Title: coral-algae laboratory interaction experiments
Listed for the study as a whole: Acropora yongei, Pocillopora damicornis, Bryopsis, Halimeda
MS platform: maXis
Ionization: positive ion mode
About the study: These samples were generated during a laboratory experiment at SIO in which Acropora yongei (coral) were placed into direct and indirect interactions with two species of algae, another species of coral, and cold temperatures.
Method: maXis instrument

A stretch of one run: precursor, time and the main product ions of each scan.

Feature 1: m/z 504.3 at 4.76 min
127.0  10 / 127.1  10 / 128.0  11 / 144.1  13
162.0  16 / 163.0  10 / 170.6  11 / 179.1  16
211.1  12 / 225.1  11 / 237.1  11 / 263.5  11
289.6  12 / 306.2  11 / 322.5  11 / 326.1  14
328.6  11 / 333.2  11 / 339.9  11 / 341.2  15
341.9  11 / 360.4  12 / 362.6  11 / 367.1  10
367.5  12 / 400.5  19 / 404.8  11 / 410.8  13
410.8  14 / 422.8  11 / 428.6  13 / 429.9  16
432.9  12 / 447.0  10 / 487.3  16 / 504.3  100

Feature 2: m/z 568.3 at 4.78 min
105.1  35 / 118.1  35 / 121.8  29 / 145.1  34
150.0  31 / 165.1  29 / 179.1  33 / 184.1  100
189.1  30 / 203.1  29 / 234.1  43 / 234.5  31
249.2  45 / 266.1  32 / 277.2  99 / 278.2  29
306.2  28 / 340.0  30 / 341.5  33 / 351.2  51
389.2  34 / 389.7  37 / 405.2  30 / 427.6  33
436.9  37 / 453.6  40 / 459.1  28 / 461.3  28
469.1  30 / 504.3  38 / 550.3  39 / 565.3  57
565.3  52 / 566.3  67 / 568.3  36 / 568.3  37

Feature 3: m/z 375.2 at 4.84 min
81.7  32 / 150.1  31 / 151.0  32 / 166.1  38
182.0  40 / 182.5  41 / 183.1  32 / 190.0  36
191.1  37 / 198.1  32 / 215.1  50 / 226.5  32
233.2  39 / 234.0  36 / 244.9  33 / 262.0  30
262.9  31 / 263.9  31 / 264.9  31 / 277.1  31
282.9  32 / 291.9  34 / 297.9  30 / 299.6  38
310.4  34 / 314.2  39 / 336.9  100 / 346.9  51
350.8  35 / 352.5  31 / 352.9  53 / 354.9  94
355.9  44 / 356.9  42 / 365.4  32 / 375.2  50

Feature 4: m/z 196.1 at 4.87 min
74.8  17 / 79.4  17 / 94.0  15 / 95.0  18
107.0  15 / 107.1  15 / 110.5  15 / 116.9  39
117.0  17 / 120.0  18 / 121.0  32 / 125.0  16
125.5  15 / 126.0  16 / 128.1  16 / 135.0  18
136.1  18 / 136.5  19 / 137.0  15 / 137.6  17
139.0  100 / 144.0  16 / 148.5  18 / 149.5  17
150.1  17 / 151.0  16 / 153.0  16 / 154.0  19
157.0  53 / 157.0  30 / 162.0  25 / 163.0  18
166.9  19 / 174.5  15 / 175.0  25 / 176.0  16

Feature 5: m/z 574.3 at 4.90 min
61.9  20 / 104.1  22 / 120.1  21 / 125.0  18
133.1  21 / 135.0  18 / 157.1  20 / 159.1  17
159.1  17 / 162.1  19 / 184.1  100 / 185.1  18
186.1  25 / 223.1  21 / 283.6  16 / 287.2  19
326.2  18 / 341.2  17 / 346.7  18 / 347.2  17
367.1  19 / 367.6  21 / 391.2  18 / 402.0  21
412.8  21 / 415.2  26 / 416.8  18 / 419.8  19
421.0  16 / 429.3  24 / 454.8  17 / 454.9  21
457.9  19 / 470.8  18 / 475.1  19 / 501.8  17

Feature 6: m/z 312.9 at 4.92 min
48.4  27 / 139.0  28 / 158.5  28 / 183.1  100
185.0  27 / 185.1  37 / 194.9  28 / 201.1  33
209.9  31 / 214.9  34 / 215.1  27 / 215.2  28
218.1  30 / 225.9  27 / 229.1  62 / 231.9  27
235.9  26 / 237.1  35 / 241.4  30 / 243.4  27
243.9  30 / 246.9  27 / 247.1  43 / 251.9  27
251.9  27 / 253.1  30 / 253.9  43 / 255.9  32
264.9  30 / 267.1  31 / 276.9  99 / 277.9  43
288.9  29 / 294.9  62 / 295.9  52 / 296.4  39

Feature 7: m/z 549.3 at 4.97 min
60.1  16 / 82.5  16 / 99.8  16 / 110.1  21
121.1  16 / 127.0  26 / 135.0  18 / 139.0  17
159.0  21 / 223.2  20 / 232.2  17 / 242.1  17
294.8  15 / 302.6  21 / 309.0  17 / 318.4  15
323.8  18 / 344.2  16 / 365.6  21 / 393.6  16
394.2  18 / 411.8  21 / 417.6  17 / 424.5  17
425.8  16 / 426.8  15 / 439.8  27 / 439.8  17
485.8  16 / 490.7  18 / 496.4  17 / 509.6  16
531.9  17 / 547.2  30 / 547.3  31 / 549.3  100

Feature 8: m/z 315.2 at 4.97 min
105.1  44 / 111.5  30 / 118.9  32 / 123.0  37
134.9  53 / 137.1  31 / 138.5  34 / 144.1  38
154.0  31 / 159.9  38 / 166.1  34 / 169.0  31
180.1  31 / 181.2  32 / 183.1  31 / 193.0  37
199.0  34 / 204.9  32 / 214.4  43 / 214.9  37
220.9  33 / 227.9  32 / 229.1  33 / 234.9  31
237.4  31 / 246.9  41 / 250.9  31 / 258.9  100
259.9  31 / 263.9  32 / 276.9  79 / 278.9  66
280.9  33 / 294.9  63 / 296.9  39 / 313.2  31

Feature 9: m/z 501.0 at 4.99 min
55.2  31 / 95.1  29 / 117.1  25 / 163.1  26
165.1  26 / 171.1  29 / 179.1  28 / 184.0  23
199.6  24 / 224.1  24 / 229.1  29 / 232.1  30
264.8  26 / 266.2  24 / 300.1  24 / 315.2  23
319.7  25 / 326.1  38 / 326.7  23 / 335.0  23
343.2  100 / 364.7  25 / 367.9  29 / 368.5  24
368.9  35 / 381.2  26 / 392.1  31 / 403.1  26
407.9  23 / 412.9  30 / 423.2  27 / 424.5  26
426.8  38 / 433.8  27 / 451.9  25 / 471.2  36

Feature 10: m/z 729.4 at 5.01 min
120.1  25 / 142.9  26 / 162.1  31 / 169.1  25
201.0  25 / 230.0  28 / 243.1  29 / 257.1  42
289.1  35 / 301.2  30 / 307.1  30 / 347.1  26
357.1  26 / 363.1  41 / 364.1  25 / 411.1  29
425.2  29 / 450.0  30 / 469.1  29 / 471.6  28
493.2  27 / 520.2  37 / 538.2  28 / 545.8  29
552.2  29 / 554.5  32 / 586.9  33 / 601.2  81
602.2  38 / 603.2  100 / 604.2  25 / 640.7  26
709.3  29 / 711.3  41 / 727.3  28 / 729.3  91

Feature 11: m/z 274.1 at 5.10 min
99.6  17 / 105.1  21 / 116.7  18 / 129.3  19
131.1  18 / 134.9  22 / 141.1  20 / 144.1  17
151.0  18 / 162.9  50 / 167.1  19 / 171.0  17
173.0  20 / 180.0  17 / 180.9  17 / 183.1  18
185.2  19 / 189.9  18 / 193.0  18 / 198.9  92
199.9  35 / 206.9  18 / 214.9  20 / 216.9  46
232.9  17 / 234.4  18 / 235.0  100 / 239.4  21
240.0  20 / 251.9  18 / 252.4  18 / 253.0  22
255.1  22 / 258.0  25 / 260.9  18 / 272.3  18

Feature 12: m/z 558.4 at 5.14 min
85.2  14 / 103.0  13 / 104.1  14 / 108.0  15
122.1  15 / 125.0  16 / 135.0  14 / 135.1  16
157.5  15 / 159.1  15 / 184.1  100 / 200.1  14
211.1  14 / 222.6  15 / 236.2  15 / 248.2  14
265.2  13 / 278.1  18 / 323.1  13 / 343.2  14
354.5  14 / 362.9  15 / 371.6  15 / 373.2  13
379.2  14 / 382.8  15 / 395.5  15 / 400.2  16
401.5  14 / 418.8  13 / 464.8  13 / 488.9  14
516.4  16 / 540.2  14 / 558.3  14 / 558.3  14

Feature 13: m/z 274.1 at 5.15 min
64.6  15 / 65.8  15 / 109.7  16 / 110.0  14
131.0  14 / 135.0  14 / 141.1  14 / 143.0  17
162.9  17 / 170.9  14 / 171.1  15 / 174.0  15
181.0  27 / 186.9  15 / 186.9  28 / 191.9  17
198.9  71 / 199.4  14 / 216.9  100 / 217.0  14
217.1  15 / 217.9  19 / 225.4  16 / 226.4  16
231.6  16 / 231.9  14 / 232.9  15 / 233.9  25
235.0  49 / 235.2  16 / 237.9  14 / 243.4  15
247.1  14 / 258.0  17 / 261.4  14 / 269.9  14

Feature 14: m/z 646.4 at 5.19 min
68.1  24 / 104.2  23 / 105.1  20 / 185.1  25
185.1  21 / 201.0  26 / 203.0  21 / 208.0  20
210.7  20 / 231.1  22 / 291.2  25 / 299.1  21
312.0  21 / 331.1  21 / 333.2  20 / 340.1  23
345.1  19 / 345.2  19 / 359.1  29 / 359.2  19
401.3  22 / 429.3  23 / 445.3  43 / 446.3  28
451.1  20 / 456.5  27 / 463.3  26 / 467.1  19
521.2  28 / 543.7  24 / 557.3  22 / 563.8  20
569.3  100 / 587.3  40 / 628.4  25 / 630.4  24

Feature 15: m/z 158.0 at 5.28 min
59.6  10 / 62.4  38 / 66.2  17 / 85.2  24
89.0  100 / 89.9  38 / 93.4  19 / 98.0  95
98.3  32 / 98.5  41 / 106.0  22 / 107.0  75
107.0  17 / 111.1  50 / 115.1  31 / 115.9  39
116.0  88 / 116.2  29 / 116.5  52 / 116.7  20
116.9  55 / 120.9  47 / 121.9  23 / 122.9  32
125.0  21 / 126.0  50 / 134.0  47 / 134.9  29
135.9  31 / 139.0  55 / 140.0  27 / 146.9  35
152.9  35

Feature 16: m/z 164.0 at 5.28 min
48.5  22 / 87.0  24 / 89.0  59 / 95.0  23
96.0  46 / 98.0  100 / 98.5  27 / 104.5  29
107.0  28 / 107.5  23 / 111.2  22 / 112.0  22
114.3  26 / 116.0  67 / 116.2  22 / 116.5  20
118.6  28 / 120.1  21 / 121.0  37 / 125.0  72
125.5  23 / 127.9  27 / 128.4  21 / 128.9  26
132.9  23 / 134.0  21 / 134.5  25 / 134.9  26
136.9  26 / 138.0  22 / 141.0  22 / 141.9  22
147.0  39 / 155.0  28 / 156.1  25 / 164.0  26

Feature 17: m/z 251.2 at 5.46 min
50.6  31 / 55.4  23 / 67.2  22 / 107.0  27
109.0  24 / 111.0  24 / 123.0  25 / 132.0  27
135.1  26 / 135.5  32 / 136.9  24 / 139.0  29
139.0  27 / 146.7  24 / 154.1  25 / 155.9  44
157.0  23 / 160.5  22 / 162.9  24 / 173.4  32
176.9  29 / 181.1  22 / 185.9  27 / 187.4  23
190.0  25 / 197.6  25 / 198.9  49 / 199.9  39
201.1  26 / 208.9  24 / 209.0  29 / 212.9  27
216.9  81 / 217.9  25 / 235.0  100 / 241.1  24

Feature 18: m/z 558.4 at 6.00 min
115.0  12 / 133.1  13 / 147.5  17 / 159.0  22
173.0  13 / 181.1  12 / 199.1  15 / 205.1  14
207.1  13 / 222.2  14 / 223.2  13 / 228.1  15
228.6  15 / 235.1  14 / 237.1  13 / 273.6  14
281.6  13 / 322.6  15 / 336.6  15 / 337.7  13
345.0  21 / 359.2  13 / 369.2  13 / 382.2  13
383.2  34 / 383.7  17 / 394.2  13 / 399.3  17
404.2  15 / 430.2  14 / 455.2  13 / 487.3  19
488.3  14 / 499.3  100 / 500.3  22 / 501.3  17

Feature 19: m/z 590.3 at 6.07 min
128.6  24 / 145.5  22 / 149.1  20 / 153.1  25
159.1  22 / 159.1  25 / 163.2  21 / 166.1  25
199.1  19 / 208.0  26 / 212.1  25 / 215.1  29
245.0  19 / 260.0  23 / 289.2  40 / 302.2  20
323.1  23 / 331.3  31 / 343.2  29 / 349.3  27
361.3  25 / 387.3  25 / 392.0  23 / 395.4  24
402.7  21 / 405.2  21 / 405.3  100 / 406.3  31
425.0  21 / 448.3  26 / 449.0  22 / 472.7  22
485.1  20 / 487.2  21 / 489.3  22 / 499.3  31

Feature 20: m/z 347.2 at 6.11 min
125.0  24 / 131.0  27 / 138.0  23 / 141.1  16
147.0  88 / 147.5  24 / 149.0  25 / 156.0  100
159.0  16 / 166.5  18 / 175.2  19 / 182.0  21
187.1  22 / 191.0  40 / 192.0  19 / 201.0  22
208.6  18 / 213.6  17 / 215.0  17 / 217.0  25
219.1  24 / 228.1  70 / 228.6  19 / 233.0  28
237.1  27 / 240.1  26 / 253.1  18 / 266.1  50
266.6  43 / 275.2  24 / 293.1  52 / 297.1  18
311.1  21 / 343.2  23 / 345.2  85 / 347.2  73

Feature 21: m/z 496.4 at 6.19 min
55.1  26 / 107.1  26 / 119.1  27 / 121.1  26
141.0  26 / 144.1  28 / 150.5  30 / 157.5  35
164.1  30 / 169.0  27 / 169.0  28 / 184.1  51
184.1  27 / 201.1  29 / 203.0  29 / 211.0  30
213.1  29 / 220.6  28 / 226.1  31 / 236.1  100
237.2  31 / 238.2  31 / 238.6  31 / 240.1  37
245.1  32 / 251.5  27 / 255.0  26 / 294.6  33
294.6  29 / 303.6  27 / 304.1  29 / 367.2  43
391.1  27 / 407.3  44 / 435.2  38 / 496.4  49

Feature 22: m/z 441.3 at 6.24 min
129.1  56 / 135.1  52 / 151.0  51 / 157.0  57
184.1  54 / 187.0  55 / 191.1  53 / 194.9  49
204.9  48 / 208.1  54 / 211.0  51 / 222.9  53
234.1  59 / 255.1  48 / 259.1  56 / 265.0  75
266.9  53 / 268.9  51 / 287.9  49 / 291.0  54
295.2  52 / 295.6  67 / 305.9  56 / 306.9  51
313.0  59 / 317.2  52 / 317.9  69 / 320.0  51
357.2  51 / 365.0  54 / 377.1  57 / 384.2  52
395.8  54 / 419.2  74 / 441.1  56 / 441.3  100

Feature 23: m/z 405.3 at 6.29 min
91.0  26 / 120.5  25 / 123.1  27 / 128.1  26
141.5  35 / 143.1  24 / 148.5  26 / 159.5  30
173.1  24 / 189.0  27 / 192.1  34 / 206.1  35
217.0  27 / 220.0  30 / 223.1  25 / 224.9  28
225.0  26 / 225.1  25 / 228.9  28 / 231.1  35
238.1  26 / 240.1  25 / 267.0  29 / 280.8  37
291.1  25 / 306.0  25 / 339.2  100 / 340.2  38
340.2  28 / 341.2  44 / 369.2  34 / 370.2  26
371.2  32 / 379.4  25 / 405.3  37 / 405.3  29

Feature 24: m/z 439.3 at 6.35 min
58.6  8 / 68.0  8 / 138.5  11 / 139.1  8
145.0  9 / 159.1  12 / 173.1  9 / 174.1  10
187.0  8 / 199.1  10 / 200.1  8 / 210.9  11
215.9  8 / 219.1  8 / 240.6  8 / 243.1  8
247.5  8 / 250.1  8 / 251.9  8 / 256.1  12
266.3  27 / 273.9  8 / 284.3  10 / 304.5  9
311.2  8 / 323.2  10 / 340.2  10 / 341.2  10
342.1  8 / 365.2  16 / 366.2  12 / 367.2  9
390.6  8 / 402.3  9 / 410.2  9 / 439.2  100

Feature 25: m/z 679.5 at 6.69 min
186.1  18 / 211.1  19 / 229.1  18 / 245.2  20
293.7  23 / 313.2  22 / 329.2  18 / 330.2  19
331.0  21 / 341.2  76 / 342.2  29 / 344.2  18
351.2  22 / 356.2  34 / 357.2  34 / 359.2  100
360.2  55 / 361.2  30 / 361.8  18 / 370.2  21
373.2  19 / 373.2  23 / 374.2  22 / 374.2  21
375.2  28 / 375.2  23 / 377.2  37 / 385.2  20
432.2  22 / 451.3  25 / 451.8  26 / 513.3  20
516.3  24 / 604.8  21 / 612.8  20 / 631.3  19

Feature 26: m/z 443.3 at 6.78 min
81.7  22 / 136.9  28 / 147.0  21 / 155.1  23
167.0  21 / 175.0  24 / 190.0  21 / 195.1  19
196.1  20 / 207.1  19 / 219.1  23 / 229.0  23
231.1  21 / 237.1  21 / 247.1  19 / 269.7  21
283.1  20 / 289.1  19 / 314.8  22 / 331.2  19
334.4  23 / 349.0  23 / 356.9  20 / 357.2  100
358.2  29 / 366.9  22 / 367.2  24 / 375.2  60
376.2  22 / 383.2  21 / 389.2  23 / 395.8  19
399.2  19 / 419.2  21 / 424.0  21 / 443.3  51

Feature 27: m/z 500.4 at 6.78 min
67.9  3 / 68.5  3 / 107.1  3 / 107.1  3
109.1  3 / 117.1  3 / 124.1  4 / 128.1  4
131.3  3 / 144.1  7 / 175.2  3 / 177.1  5
179.6  3 / 181.0  3 / 204.0  4 / 218.1  5
231.1  3 / 236.2  100 / 237.2  13 / 239.1  4
249.1  3 / 260.1  3 / 262.9  4 / 282.9  3
283.1  4 / 284.1  4 / 339.3  6 / 357.2  9
375.2  6 / 415.2  3 / 438.4  3 / 482.4  11
483.4  8 / 498.4  3 / 500.4  30 / 500.5  3

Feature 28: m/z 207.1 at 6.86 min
65.2  53 / 73.8  42 / 100.0  48 / 105.1  46
106.3  38 / 116.9  73 / 118.0  48 / 119.1  41
123.1  46 / 124.0  36 / 125.0  34 / 126.0  38
137.0  43 / 139.0  68 / 141.0  39 / 144.9  46
149.4  48 / 151.0  39 / 151.1  40 / 152.9  39
154.0  43 / 157.0  100 / 161.0  36 / 161.4  42
165.0  40 / 169.1  46 / 174.5  40 / 174.9  43
181.0  40 / 185.0  43 / 185.0  47 / 187.0  41
189.1  39 / 191.1  35 / 203.1  37 / 204.2  35

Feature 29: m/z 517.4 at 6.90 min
91.0  4 / 104.1  5 / 117.1  4 / 127.1  4
131.1  3 / 146.0  4 / 147.1  4 / 166.4  4
184.1  3 / 191.0  3 / 204.1  4 / 225.1  4
239.1  4 / 243.7  4 / 255.2  4 / 265.5  4
276.1  3 / 292.1  3 / 293.1  4 / 306.2  3
312.6  4 / 313.1  4 / 313.2  3 / 317.2  4
318.1  3 / 333.2  3 / 334.4  4 / 342.7  4
362.9  3 / 388.5  4 / 397.6  4 / 435.1  4
482.0  4 / 515.3  3 / 517.4  100 / 517.5  4

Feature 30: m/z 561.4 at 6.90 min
46.7  10 / 78.1  8 / 104.1  10 / 121.1  8
140.1  8 / 177.0  8 / 177.0  9 / 195.0  11
223.1  8 / 233.2  8 / 234.1  7 / 240.5  8
266.3  10 / 268.0  9 / 272.5  8 / 281.2  9
289.6  8 / 291.1  9 / 293.2  10 / 299.1  9
314.6  10 / 320.3  8 / 362.5  9 / 363.2  11
364.2  10 / 373.3  10 / 373.9  10 / 379.2  8
382.9  8 / 391.5  8 / 446.8  7 / 472.8  9
477.1  8 / 480.8  13 / 487.3  12 / 561.4  100

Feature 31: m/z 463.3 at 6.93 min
101.7  11 / 107.1  18 / 124.0  12 / 157.5  11
172.1  10 / 183.1  10 / 191.1  10 / 215.0  10
218.1  10 / 225.9  11 / 227.1  10 / 234.9  16
235.1  11 / 235.1  10 / 236.0  10 / 254.1  15
270.2  12 / 278.9  11 / 294.3  21 / 320.9  10
341.2  10 / 343.1  10 / 350.9  10 / 356.9  11
357.0  11 / 360.9  13 / 363.2  10 / 380.2  21
393.2  11 / 397.2  11 / 397.8  12 / 407.0  10
436.8  11 / 463.1  11 / 463.3  100 / 463.4  12

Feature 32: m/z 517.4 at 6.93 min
135.1  10 / 140.0  12 / 177.0  12 / 184.1  15
195.0  14 / 201.2  11 / 204.0  11 / 214.9  21
223.6  11 / 243.1  14 / 244.6  11 / 275.6  13
286.6  15 / 287.1  17 / 289.2  11 / 299.2  11
319.1  11 / 321.2  12 / 323.2  12 / 329.1  12
337.2  11 / 338.1  12 / 347.0  12 / 364.6  12
369.0  11 / 372.2  11 / 378.9  12 / 383.2  14
389.2  11 / 402.8  15 / 405.2  17 / 412.6  11
420.8  11 / 473.1  14 / 514.3  12 / 517.4  100

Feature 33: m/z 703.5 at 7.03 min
87.7  7 / 93.1  6 / 115.1  7 / 137.1  6
184.1  11 / 262.6  6 / 270.5  6 / 290.7  6
327.2  26 / 328.2  6 / 331.2  7 / 338.1  6
353.2  6 / 355.2  30 / 356.2  11 / 357.3  6
369.2  100 / 369.3  10 / 370.2  23 / 370.3  7
371.2  10 / 373.2  6 / 373.2  7 / 375.3  8
394.6  6 / 399.3  84 / 400.3  50 / 401.3  13
428.0  6 / 489.2  6 / 489.3  7 / 504.3  9
525.2  6 / 537.3  6 / 657.2  7 / 696.2  7

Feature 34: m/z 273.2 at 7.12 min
71.1  25 / 82.9  24 / 111.0  19 / 118.6  24
118.9  28 / 118.9  21 / 119.0  18 / 127.5  40
136.5  18 / 136.9  100 / 143.2  18 / 154.9  32
162.9  72 / 163.0  21 / 167.9  19 / 169.9  18
181.0  42 / 193.0  89 / 193.1  18 / 195.4  20
198.9  44 / 199.9  18 / 208.9  22 / 209.0  20
211.0  36 / 214.3  18 / 216.9  44 / 217.9  22
224.9  18 / 226.9  18 / 233.9  18 / 234.9  19
243.9  19 / 253.1  19 / 269.9  23 / 273.1  33

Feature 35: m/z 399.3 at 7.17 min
46.6  51 / 48.9  68 / 109.0  51 / 116.1  59
131.1  55 / 137.1  49 / 140.5  57 / 149.5  56
157.5  49 / 178.1  69 / 193.0  48 / 199.5  69
209.0  59 / 214.1  55 / 217.1  52 / 217.5  56
223.0  68 / 226.5  65 / 236.9  57 / 240.0  54
245.4  58 / 277.1  56 / 290.9  57 / 290.9  49
298.9  59 / 313.2  51 / 315.2  66 / 317.2  100
318.2  51 / 319.2  62 / 325.8  52 / 326.4  51
361.2  70 / 389.6  58 / 397.2  54 / 399.3  52

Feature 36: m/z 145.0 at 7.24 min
45.8  11 / 68.6  38 / 76.9  52 / 79.2  11
89.0  44 / 98.9  11 / 102.0  44 / 104.0  100
104.0  40 / 105.5  31 / 105.9  35 / 111.4  32
116.0  49 / 116.9  38 / 117.0  42 / 120.9  41
122.0  19 / 122.0  30 / 124.0  25 / 125.0  49
126.0  25 / 127.0  33 / 128.0  18 / 132.0  66
133.0  31 / 134.0  44 / 134.9  23 / 136.4  10
136.9  23 / 143.0  53

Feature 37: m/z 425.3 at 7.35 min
113.0  45 / 115.1  45 / 131.1  48 / 132.9  46
145.0  68 / 159.9  50 / 163.0  45 / 180.0  50
183.0  45 / 205.1  49 / 207.1  60 / 214.9  48
220.9  51 / 238.1  56 / 245.0  50 / 249.1  46
261.9  49 / 271.1  44 / 271.1  51 / 287.1  49
288.7  44 / 291.9  44 / 295.2  45 / 303.0  53
303.2  60 / 303.8  55 / 313.2  50 / 315.2  77
321.2  50 / 357.9  52 / 364.3  46 / 367.2  81
370.9  50 / 381.8  45 / 423.4  55 / 425.3  100

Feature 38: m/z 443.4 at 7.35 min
105.1  10 / 158.2  10 / 184.1  9 / 189.2  8
191.1  9 / 199.1  10 / 209.6  11 / 210.5  9
224.9  9 / 234.0  8 / 237.6  8 / 261.0  8
274.7  8 / 275.0  8 / 290.6  8 / 295.1  8
299.2  9 / 316.1  8 / 319.2  14 / 320.2  19
321.2  9 / 333.1  8 / 334.8  8 / 337.2  11
341.2  10 / 348.1  9 / 355.0  8 / 356.9  8
361.2  8 / 362.3  9 / 364.0  8 / 365.2  9
367.2  8 / 379.4  8 / 410.8  9 / 443.3  100

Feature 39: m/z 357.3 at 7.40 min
45.6  65 / 51.8  54 / 91.1  59 / 109.1  66
110.1  65 / 118.1  72 / 121.0  55 / 123.0  55
128.0  70 / 130.1  60 / 153.0  55 / 165.0  56
184.1  57 / 185.9  60 / 189.5  65 / 193.1  100
194.9  60 / 211.1  67 / 211.1  71 / 215.1  76
222.4  61 / 227.1  55 / 234.4  57 / 243.0  62
254.9  70 / 256.6  59 / 260.9  55 / 276.9  62
282.6  57 / 282.9  83 / 287.6  62 / 296.3  88
300.9  57 / 310.4  63 / 344.2  61 / 355.3  56

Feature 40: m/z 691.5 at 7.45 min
183.1  11 / 184.1  18 / 200.2  11 / 219.0  10
232.0  11 / 241.1  9 / 242.1  10 / 270.9  9
285.2  10 / 328.0  10 / 333.2  9 / 339.2  11
341.2  14 / 353.2  36 / 354.2  32 / 355.2  17
356.2  9 / 356.9  11 / 357.2  100 / 357.3  15
358.2  44 / 359.2  9 / 359.3  11 / 361.2  10
361.3  10 / 405.2  11 / 416.8  12 / 430.2  9
468.7  9 / 498.2  10 / 505.4  14 / 514.9  12
569.9  10 / 570.7  11 / 631.4  11 / 649.2  11
